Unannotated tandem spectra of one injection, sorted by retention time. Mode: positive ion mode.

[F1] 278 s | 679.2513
335.2075 77
337.0981 491
338.1015 166
349.2013 126
351.1908 110
351.2181 193
365.1325 999
365.1881 212
366.1392 308
367.1449 150
367.1995 205
368.1547 82
369.1984 96
435.2516 90

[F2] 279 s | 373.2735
149.0577 180
155.0990 91
173.1304 90
184.1686 107
239.1852 118
243.1628 97
273.1924 134
338.2647 119
353.2556 115
355.1961 101
355.2609 999
356.2055 141
356.2552 343
357.2047 134

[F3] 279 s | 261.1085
109.1051 32
117.0676 56
123.1168 36
161.1263 29
169.1552 12
173.1315 34
201.1705 37
208.1634 28
217.1330 32
224.1532 35
225.1272 33
251.1824 13
261.1065 999

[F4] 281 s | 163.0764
105.0351 999

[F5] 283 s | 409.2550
177.1306 110
181.0720 121
187.1380 108
251.2157 100
259.1947 123
267.0779 104
291.2095 130
320.2364 182
324.1344 104
366.1563 100
391.2398 115
407.1965 175
407.2425 267
409.2583 999

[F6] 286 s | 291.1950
93.0671 198
95.0605 122
125.1041 126
138.0458 153
147.1227 136
173.1096 128
175.1103 192
191.1264 126
235.1986 132
257.1437 126
265.1360 128
273.1949 202
275.2059 260
291.1920 999

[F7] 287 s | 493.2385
125.0980 520
166.1196 586
183.0645 834
222.0906 570
223.1341 495
293.2106 520
304.1830 537
322.1724 495
435.2208 644
455.2957 537
478.2988 735
491.2357 999
491.2962 966
491.3229 834

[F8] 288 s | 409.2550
97.1055 48
113.0921 47
123.0798 47
167.1064 47
197.1309 54
225.1196 54
233.1151 55
269.1477 55
351.2197 48
376.2273 56
393.2409 53
407.2048 58
407.2960 155
409.2513 999

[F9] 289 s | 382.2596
96.0908 302
123.1064 330
127.1143 627
129.0756 339
130.0496 604
132.0414 353
135.0630 344
148.0617 999
164.0921 339
179.1366 432
336.2449 409
348.1577 348
365.2263 330
380.2336 460

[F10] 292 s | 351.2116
108.0856 47
109.1001 54
179.0862 50
236.1315 50
241.2052 49
243.1859 67
251.1241 67
259.2123 54
275.1886 63
277.2158 59
303.1989 53
349.1272 51
349.1910 91
351.2135 999

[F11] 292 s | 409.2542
111.0809 115
190.0737 98
195.1298 128
253.1970 103
269.1773 110
283.1495 122
316.1328 97
321.1845 95
352.3243 128
378.2022 115
390.2305 97
392.2034 113
393.2475 100
409.2544 999

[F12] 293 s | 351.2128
86.0995 66
109.0688 60
161.0607 64
174.1126 72
187.1336 64
207.0965 84
219.1674 60
230.0829 64
275.1972 80
277.1518 61
286.1989 61
333.1266 65
349.1992 358
351.2110 999

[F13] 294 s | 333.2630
95.0853 159
105.0349 389
109.1066 147
141.1303 128
149.0580 999
150.0663 208
173.1161 203
204.1439 120
279.2253 582
280.2345 249
297.1947 120
297.2370 205
298.2330 122
315.2075 134

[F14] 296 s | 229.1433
105.0256 380
109.0897 273
109.1048 999
135.0840 340
166.0908 426
173.1126 366
175.1499 340
183.1732 300
211.1387 300

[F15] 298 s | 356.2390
143.0502 525
167.0349 503
170.1213 554
184.1212 554
195.1408 729
213.1541 481
221.1200 438
222.1553 656
239.1675 999
305.2581 438
320.2155 474
328.2406 438
354.1879 714
354.2267 525

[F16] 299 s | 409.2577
99.0765 62
109.1077 43
164.0638 45
193.0791 41
241.1534 44
260.1959 44
269.1302 69
315.2014 43
374.3233 42
381.3113 42
390.2589 44
407.1728 43
407.2166 108
409.2571 999

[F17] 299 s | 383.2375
99.0806 122
151.1095 144
159.0824 119
163.1103 153
175.1162 192
193.0922 100
211.0864 120
220.0545 115
269.1367 114
291.1991 239
365.2344 999
366.2400 260
381.1831 120
381.2329 122

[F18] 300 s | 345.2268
83.0890 77
105.0341 171
106.0414 107
163.0731 999
164.0811 108
165.0905 160
183.1823 78
189.1136 233
203.1099 83
215.1828 88
275.1975 102
327.1603 166
327.2078 120
329.2411 94

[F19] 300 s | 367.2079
123.0744 69
149.1265 78
187.1473 88
229.1435 187
275.2072 77
287.0481 67
331.2900 68
349.1945 65
350.2376 110
351.1798 95
351.2160 84
351.2466 100
365.1366 999
365.2379 186

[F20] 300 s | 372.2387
95.0876 141
99.0744 108
130.0436 113
148.0597 206
149.0614 108
214.1530 112
215.1894 115
279.2379 108
295.2112 108
311.2243 129
354.2654 149
370.2619 117
370.3163 189
372.2340 999

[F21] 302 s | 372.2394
108.0898 649
117.0601 474
130.0567 608
133.1027 999
147.0422 541
148.0297 649
149.0577 932
165.0904 599
249.2277 483
277.2222 508
345.2055 508
356.2139 641
370.2561 641
370.3230 500

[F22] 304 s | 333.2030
119.0832 156
149.0542 645
150.0293 237
151.0951 187
225.1165 229
251.2017 291
257.1145 203
295.1861 156
297.2104 242
315.1802 161
315.2072 284
315.2263 393
331.1793 367
333.2013 999

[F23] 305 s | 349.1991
79.0457 166
133.0881 228
178.0914 198
189.0836 200
211.0982 168
215.1575 161
218.1578 163
223.0549 242
224.9941 168
247.1111 205
247.1338 161
333.2349 171
347.1977 262
349.1950 999

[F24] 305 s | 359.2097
97.0574 162
118.0775 149
149.1010 190
163.0707 999
164.0281 260
167.1070 336
185.1195 317
189.1082 219
195.1026 307
323.2011 186
324.2259 141
339.1947 145
339.2234 137
341.2028 154

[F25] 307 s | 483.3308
97.1011 232
172.1318 264
183.0573 186
189.1083 999
277.1959 312
277.2170 504
293.2115 325
294.2249 245
295.1854 196
295.2273 856
296.2394 223
300.2882 337
445.2527 200
481.3090 266

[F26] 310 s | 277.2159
101.1022 460
105.0489 603
109.1019 460
121.0975 999
123.1205 420
125.0923 618
149.0045 523
149.1370 595
173.1363 618
207.1374 476
215.0049 515
235.1297 436
259.2105 745
260.8366 460

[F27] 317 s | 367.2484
91.0541 126
122.0427 94
151.0966 98
153.0769 95
177.1197 121
250.1311 121
313.2001 126
331.2526 112
365.0505 99
365.0798 222
365.1321 999
365.1891 297
365.2265 345
367.2518 403

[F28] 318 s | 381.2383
98.9837 607
135.1161 39
151.1405 30
185.1381 43
247.2179 33
247.2408 92
248.2411 55
265.2047 47
265.2511 999
266.2530 247
283.2338 31
283.2595 122
319.2125 29
379.2161 39

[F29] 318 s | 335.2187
133.0877 10
141.1272 9
151.0687 9
159.0738 18
179.1470 9
195.1046 12
207.1105 12
220.0392 10
235.1330 10
294.2278 9
317.2132 12
319.2331 12
333.2031 24
335.2178 999

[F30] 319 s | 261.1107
134.0843 745
135.1146 999
185.1382 666
190.1492 627
197.1790 627
200.1393 999
201.0829 745
243.1988 960
249.1126 980

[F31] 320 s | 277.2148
91.0539 172
93.0684 180
95.0863 132
109.0671 134
133.1088 131
137.0992 126
139.0769 109
151.1454 135
161.1251 174
178.1262 123
241.1962 129
259.2026 174
275.1824 123
277.2114 999

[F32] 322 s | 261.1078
93.0733 130
137.0998 85
173.1175 73
188.1465 134
189.1293 67
216.1481 51
219.1226 87
232.1699 142
242.1953 132
243.1568 35
243.1824 94
261.1056 999

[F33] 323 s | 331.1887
97.0671 32
105.0347 56
109.0954 45
149.0325 32
149.0591 115
159.1023 44
165.1247 39
173.1113 56
189.1183 36
213.1361 37
267.0437 35
277.2056 98
295.2258 125
331.1849 999

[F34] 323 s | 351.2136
161.1350 159
173.0961 232
176.1086 138
177.1277 138
193.1237 135
207.0900 213
221.1129 150
250.0529 146
317.2138 176
333.2100 219
333.2929 262
335.2152 198
349.2012 494
351.2088 999

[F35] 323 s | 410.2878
102.0526 109
119.0749 71
130.0509 290
148.0223 78
148.0619 698
161.1265 82
175.1427 88
245.2215 88
263.2397 208
312.1735 74
392.2666 108
408.2294 88
408.2646 64
410.2836 999

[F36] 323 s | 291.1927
147.0803 156
151.1178 173
155.0137 190
161.1210 148
163.1185 218
171.1060 277
175.1093 180
177.1371 245
193.1217 415
223.0921 168
233.1941 168
249.1585 151
275.1916 190
291.1920 999

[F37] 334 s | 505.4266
149.0605 999
150.0680 138
193.0842 230
279.2382 225
319.1889 136
335.2271 133
337.1049 189
337.1359 180
338.1558 157
502.3334 158
502.3699 151
503.2819 254
503.3466 203
505.4243 982

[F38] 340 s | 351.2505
99.0781 174
115.1092 134
135.1192 266
149.1333 179
159.1015 168
179.1273 170
195.0990 152
221.1214 129
237.0968 129
241.1838 130
261.2189 168
277.2118 134
349.1615 129
351.2485 999

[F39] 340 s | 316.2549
95.0878 66
105.0345 86
121.1053 53
141.1297 55
149.0598 999
150.0626 135
173.1188 141
187.1113 99
237.1832 77
261.2194 69
279.2270 350
280.2292 91
297.2281 105
298.2446 54

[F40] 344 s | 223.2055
95.0735 872
109.0649 690
125.0968 872
141.1204 817
142.1339 690
167.0142 872
187.1307 436
193.7797 454
199.0467 999
205.1979 490
221.2036 745

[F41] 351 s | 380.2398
85.0666 849
98.9758 649
100.0753 862
156.0885 649
159.0974 649
181.1568 837
185.1167 712
206.1250 924
235.2227 837
242.2004 737
245.1519 674
343.2216 837
362.2593 999
378.3236 999

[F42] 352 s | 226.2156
95.0908 363
97.0641 409
100.0684 446
105.0195 590
110.1044 371
111.0839 356
127.1027 469
143.1002 363
149.0903 439
161.9514 514
191.1804 999
205.0472 371
209.1860 514
209.9429 393

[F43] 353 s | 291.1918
123.0694 27
125.0321 32
169.1072 30
177.1108 30
190.1464 26
207.1562 30
217.1362 25
229.1423 45
255.2361 32
273.1918 35
275.1509 30
275.1790 26
275.2051 56
291.1900 999

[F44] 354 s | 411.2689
130.0844 999
133.1022 467
141.0944 486
147.0814 519
153.0902 545
164.0849 454
211.1033 447
285.0861 461
295.1384 623
309.1678 681
336.2861 506
336.3074 856
366.2994 428
409.3256 603

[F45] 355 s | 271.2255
83.0690 563
109.1015 593
123.1203 333
151.1139 418
153.1310 412
167.0573 418
195.1610 357
197.0094 381
206.1897 327
206.2090 339
217.1869 672
235.1937 787
252.2143 484
253.2135 999

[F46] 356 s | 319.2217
105.0301 104
133.0643 60
180.1465 38
185.0884 38
191.1369 50
192.7823 76
261.0943 39
300.2790 40
301.2205 278
302.1597 56
302.2314 51
303.2110 68
317.1931 101
319.2202 999

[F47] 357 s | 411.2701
130.0495 86
133.0631 75
156.0376 103
169.0428 201
171.1046 109
188.0255 98
255.1242 89
272.1189 82
281.1253 97
281.1524 88
347.2859 82
409.2189 79
409.2605 122
411.2746 999

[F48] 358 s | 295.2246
91.0575 169
95.0901 310
97.0672 174
99.0799 169
107.0875 123
125.0956 148
159.1154 153
163.1523 135
189.1032 312
219.1799 125
233.2298 178
277.2189 999
279.2159 159
293.2088 310

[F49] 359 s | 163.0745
105.0344 619
163.0737 999

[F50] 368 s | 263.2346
93.0638 46
95.0864 41
107.0855 29
109.1021 106
121.1007 40
133.1047 59
155.1400 38
161.1335 42
165.1628 41
175.1498 64
179.1810 61
245.2242 473
246.2261 78
263.2328 999

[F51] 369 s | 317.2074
97.1008 137
105.0238 177
127.1147 174
132.0968 140
139.1556 174
149.0617 999
150.0689 235
165.1348 145
201.1446 153
223.1635 132
263.2413 177
281.1011 132
299.2294 171
317.2065 888

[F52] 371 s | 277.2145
93.0696 101
95.0847 146
108.0949 70
125.0978 156
127.1064 79
135.1221 76
145.1126 71
149.1303 97
165.1019 82
241.1639 126
243.2018 173
259.1326 96
261.2217 98
277.2121 999

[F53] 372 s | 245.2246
97.1029 69
108.0857 144
121.0953 79
133.1109 79
175.1213 77
175.1444 107
187.1553 48
203.1778 150
230.1732 71
245.2251 999

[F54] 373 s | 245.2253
122.1058 416
133.0903 437
135.1153 604
157.1028 458
161.1422 604
163.1235 437
163.1391 551
164.1626 541
175.1544 437
176.1468 999
180.1349 562
185.0690 468
217.1915 551
228.1361 583

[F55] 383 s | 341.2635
95.0837 72
105.0328 177
107.0881 95
109.0987 65
163.0710 409
165.0834 61
167.0798 66
180.1887 70
246.2244 66
261.2268 84
263.2429 125
305.2343 125
321.2721 58
341.2635 999

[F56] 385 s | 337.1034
89.0609 126
163.0778 120
181.1481 113
183.1136 120
183.1431 190
193.1317 133
193.1641 110
223.0981 108
263.2294 134
279.2205 151
296.2601 157
316.2053 164
335.1899 142
337.0992 999

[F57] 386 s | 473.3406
121.0988 84
133.0864 59
177.1086 63
207.0506 49
209.1933 50
265.1656 56
267.1745 50
279.2190 54
313.2232 48
453.2918 47
470.3622 58
471.2284 72
471.2918 88
473.3416 999

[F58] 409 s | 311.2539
102.0905 36
146.8996 38
147.1202 32
163.1512 31
173.1190 41
209.1632 39
234.1875 31
275.1997 32
276.0327 35
277.2115 37
293.2174 109
294.9070 38
297.1694 37
311.2531 999

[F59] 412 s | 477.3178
133.0859 85
165.0672 63
183.0989 180
247.1338 418
283.1756 71
317.1995 145
318.2057 115
319.2281 63
335.2143 688
336.1733 61
336.2223 269
461.3018 77
475.3329 107
477.3150 999

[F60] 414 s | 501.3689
133.0903 28
151.1455 20
185.1015 20
194.1206 20
203.1274 25
216.0940 24
233.1825 25
298.2457 22
331.1887 34
438.3116 20
483.3069 27
498.3708 41
499.3655 51
501.3708 999

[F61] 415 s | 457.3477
133.1049 33
149.0993 33
158.0714 25
173.1302 28
190.1537 29
207.1638 42
208.2149 32
229.1516 37
233.1457 41
247.1580 30
437.3577 30
440.3657 26
455.3354 150
457.3510 999

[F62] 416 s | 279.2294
93.0673 596
95.0886 999
110.1071 805
121.0102 465
123.1181 881
165.1634 458
179.1392 680
180.1366 492
181.1372 583
182.1493 437
205.1865 472
223.1671 430
245.2246 437
263.2366 825

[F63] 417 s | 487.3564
175.1073 14
209.0767 34
297.2410 17
340.2524 13
375.1777 28
381.3091 18
423.2956 19
423.3288 40
431.2319 31
469.3309 213
470.3318 62
471.3252 20
485.3213 18
487.3576 999

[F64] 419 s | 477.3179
97.0284 132
132.0948 153
133.0771 141
145.0448 146
197.0458 203
197.0815 294
198.0755 155
206.1188 248
261.1466 148
283.1749 308
335.2202 301
431.3428 138
475.3167 466
477.3156 999

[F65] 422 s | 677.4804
164.1060 24
195.1053 36
227.1278 21
249.1085 26
337.1045 130
338.1054 50
365.1388 168
366.1309 52
391.2356 20
674.4596 23
674.4864 23
675.4099 42
675.4590 29
677.4843 999

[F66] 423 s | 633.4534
95.0899 20
111.0823 24
207.1398 18
236.1725 21
311.2585 19
321.2428 18
337.1093 159
338.0978 17
630.2562 35
630.4832 33
631.3394 16
631.4432 33
631.5021 18
633.4525 999

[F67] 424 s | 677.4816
176.0670 45
277.2209 79
281.1124 47
295.2336 53
337.0779 183
337.1083 322
338.1071 61
351.2205 58
365.1387 517
366.1407 188
674.4694 96
675.4285 78
675.4774 95
677.4820 999

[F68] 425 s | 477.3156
143.1090 138
183.1000 529
205.0853 157
247.1317 373
248.1340 183
249.1198 430
249.1423 600
250.1629 117
263.1649 147
319.2217 193
335.2184 999
337.2304 270
475.3137 218
477.3212 857

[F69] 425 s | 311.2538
81.0583 148
95.0736 201
109.0623 143
111.0872 207
119.0904 183
137.1361 188
141.1536 151
171.1141 180
173.1157 225
203.1844 167
293.2046 273
294.2214 193
294.2793 148
311.2519 999

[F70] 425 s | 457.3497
155.1025 33
167.1007 33
195.0969 33
207.1290 38
212.1372 38
217.0531 31
217.0928 41
238.2261 31
251.1735 34
298.2699 68
439.3046 32
454.3506 37
455.3528 148
457.3470 999

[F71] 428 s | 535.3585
165.0908 176
207.1025 260
207.1358 999
208.1325 225
249.1381 148
251.1229 193
266.1474 139
267.1602 289
298.1357 326
493.3206 245
532.3373 115
533.3418 356
533.3689 230
535.3663 646

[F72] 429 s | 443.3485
96.0927 476
111.0806 464
121.0654 447
175.1030 500
193.1707 488
225.1607 693
275.1447 687
276.1536 670
407.3080 459
423.3584 999
424.3790 582
425.3341 500
441.3171 687
441.3611 940

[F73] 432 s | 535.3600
124.0477 75
165.0871 90
207.0996 344
207.1363 999
208.1447 83
249.1460 248
251.1252 276
253.1035 140
266.1489 204
267.1569 267
298.1352 440
309.1976 83
409.2463 98
535.3526 475

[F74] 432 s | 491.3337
105.0339 90
125.0969 91
176.1051 105
180.1250 86
195.1002 97
211.0968 533
213.0888 169
275.1196 114
289.2826 95
353.1948 99
488.3337 104
488.3694 106
489.3358 144
491.3329 999

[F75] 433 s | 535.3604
165.0866 248
207.1010 439
207.1338 999
208.1447 252
249.1395 248
251.1256 313
253.1064 283
256.1919 165
266.1529 246
267.1566 493
298.1429 648
532.3608 229
533.3211 306
533.3518 396

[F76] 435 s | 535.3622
165.0921 307
207.1376 812
249.1471 175
251.1074 248
266.1502 100
267.1586 336
281.1367 146
283.1774 104
298.1386 453
381.2076 111
532.3973 142
533.3073 95
533.3527 121
535.3617 999

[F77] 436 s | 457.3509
97.1034 55
125.0958 42
189.1070 42
193.2007 49
227.1302 54
285.2582 61
369.3218 49
421.3329 54
437.3429 54
439.2609 53
439.2962 55
439.3435 99
455.3454 999
457.3542 493

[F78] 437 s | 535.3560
207.1028 448
207.1328 999
208.1429 356
235.1409 189
249.1454 214
251.1220 591
266.1511 550
267.1593 485
298.1430 282
455.3289 245
533.3063 318
533.3440 442
533.3777 329
535.3615 759

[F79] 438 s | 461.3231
115.9580 47
137.0995 62
161.1412 59
183.0348 76
196.1495 54
397.3499 49
422.3521 89
442.3311 70
445.3223 50
458.3306 54
458.3601 70
459.2791 68
459.3470 54
461.3207 999

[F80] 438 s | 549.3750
166.9972 50
186.0758 48
191.1373 47
248.2012 48
253.1444 51
280.2204 50
294.1938 63
337.0997 84
387.1693 52
545.3995 87
546.2827 70
546.4021 999
547.3631 705
549.3735 832

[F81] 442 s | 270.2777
101.0601 37
121.1051 47
139.1109 40
149.1250 51
155.1087 44
163.1092 50
211.0965 28
223.2127 39
230.2199 23
246.7987 23
251.2030 45
270.2753 999

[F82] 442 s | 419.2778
95.0548 112
123.0871 72
151.1450 77
167.0705 164
208.0788 69
209.1560 114
235.2004 77
275.1401 79
275.1965 999
277.2042 115
401.3062 80
401.3507 109
417.2564 146
417.2941 205

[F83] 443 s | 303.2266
107.0719 104
135.1138 68
201.1413 83
202.8214 57
260.1731 26
265.2213 82
266.2005 80
267.9975 62
285.2181 104
303.2249 999

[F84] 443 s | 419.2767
95.0823 129
107.0575 128
107.0816 129
127.1094 213
133.0966 123
167.0747 250
168.0718 152
175.1488 123
187.1330 116
275.1577 128
275.2021 999
276.2063 154
401.2969 188
417.3382 128

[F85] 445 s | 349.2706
98.9876 81
113.1242 37
123.0770 47
133.0901 93
151.0951 37
184.0904 79
207.1404 52
240.1378 45
276.0771 49
331.1007 43
331.1740 65
333.2859 54
347.3041 37
349.2697 999

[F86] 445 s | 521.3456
126.0861 83
127.1132 115
206.0800 96
209.1609 148
227.1718 88
242.1979 80
266.1805 91
277.2202 92
279.2218 162
502.4612 93
505.3499 123
519.2696 102
519.3516 134
521.3434 999

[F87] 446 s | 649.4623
195.1021 255
207.1012 617
247.1263 218
249.1469 228
251.1203 248
281.1077 218
281.1391 592
319.2242 225
337.1064 999
338.1054 438
351.2109 285
647.3851 207
647.4357 644
649.4617 420

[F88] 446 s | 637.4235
114.0854 291
207.1379 979
214.1186 325
251.1200 431
267.1574 766
325.1722 342
337.1004 393
604.4344 318
634.4221 527
634.4567 712
635.3904 311
635.4153 500
635.4542 575
637.4176 999

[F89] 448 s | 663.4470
145.1022 244
207.0930 350
221.1183 364
281.1564 326
292.1945 244
293.1912 273
307.1754 270
349.1937 464
350.2337 279
351.1887 593
367.2112 279
661.3841 397
661.4477 999
661.5008 273

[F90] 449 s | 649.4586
195.0924 419
221.1198 317
249.1427 260
250.1189 247
251.1242 291
281.1317 787
291.1783 152
320.2126 180
333.1966 163
337.1074 999
351.2183 508
646.4191 151
647.4434 615
649.4539 586

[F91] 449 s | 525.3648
125.1006 530
127.1120 537
139.0707 567
228.2053 407
229.1443 604
245.1261 469
294.3188 432
295.2314 586
339.2870 401
505.3549 561
506.3658 500
507.3243 660
522.3803 450
523.3434 999

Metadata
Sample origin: Homo sapiens
Instrument: maXis
Method: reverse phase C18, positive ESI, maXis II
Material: skin swab
Extract: 80% methanol
Treatment: decomposition of donor body outdoors
Clinical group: deceased
Project: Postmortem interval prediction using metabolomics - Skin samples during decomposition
